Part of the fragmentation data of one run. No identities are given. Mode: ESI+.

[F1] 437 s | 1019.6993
strong (>30%): 496.336 524.370 546.350
medium (5-30%): 104.111 184.073 482.323 497.347 508.335 524.323 525.377 547.355 548.363 571.278 627.462

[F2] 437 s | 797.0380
strong (>30%): 524.371 525.371 546.349
medium (5-30%): 104.112 184.073 487.277 504.303 518.321 547.356
weak (<5%): 341.304 482.329 505.303 506.360 627.460

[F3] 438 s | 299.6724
strong (>30%): 184.074 190.964 228.975
medium (5-30%): 104.109 131.004 136.932 162.946 167.022 172.952 181.024 192.958 210.967 216.982 246.990

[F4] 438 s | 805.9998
strong (>30%): 104.111 524.369 525.371 546.350
medium (5-30%): 184.076 487.282 506.359 526.309 526.375 527.329 547.356 548.356
weak (<5%): 341.303 508.302

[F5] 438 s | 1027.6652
strong (>30%): 524.366 546.350
medium (5-30%): 104.110 341.310 482.325 487.276 504.296 525.377 526.320 547.350 548.292 548.362 549.294
weak (<5%): 550.388

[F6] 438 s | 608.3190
strong (>30%): 104.111 477.233
medium (5-30%): 198.968 210.959 216.975 247.983 254.991 258.039 459.216 495.236 503.241 506.290 534.241 564.540

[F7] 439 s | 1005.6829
strong (>30%): 482.321 524.370
medium (5-30%): 184.076 341.302 342.306 464.310 483.328 525.370 526.317 526.374 546.351
weak (<5%): 104.108 506.359 547.354

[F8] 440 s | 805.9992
strong (>30%): 524.370 546.352
medium (5-30%): 104.110 184.075 341.306 482.320 487.280 525.372 526.304 526.371 547.354
weak (<5%): 508.290 522.348 550.379

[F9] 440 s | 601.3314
strong (>30%): 184.074 341.306
medium (5-30%): 104.111 123.118 125.002 155.013 220.042 261.033 262.050 342.304
weak (<5%): 95.085 112.124 267.259 477.236

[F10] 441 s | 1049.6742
strong (>30%): 524.370 526.311
medium (5-30%): 104.110 184.075 341.305 421.271 508.303 525.374 526.377 527.316
weak (<5%): 106.053 342.303 546.356 1047.736

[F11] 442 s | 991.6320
strong (>30%): 466.326 524.368
medium (5-30%): 104.111 184.074 341.305 467.330 468.335 525.370 526.311 527.315
weak (<5%): 198.053 294.314 312.322 526.373

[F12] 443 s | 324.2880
strong (>30%): 136.934 154.943 172.956 184.075 190.967 228.979
medium (5-30%): 95.092 125.005 131.001 162.947 192.955 198.968 210.963 246.987

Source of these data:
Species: Mus musculus
MS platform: maXis 4G
Preparation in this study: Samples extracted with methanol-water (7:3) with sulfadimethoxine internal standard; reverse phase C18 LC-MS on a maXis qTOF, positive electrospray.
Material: duodenum
Treatment: PLT bile acid gavage
Extract: methanol-water (7:3)
Study: Bile acids gavage experiment
Tags: bile acids, mice
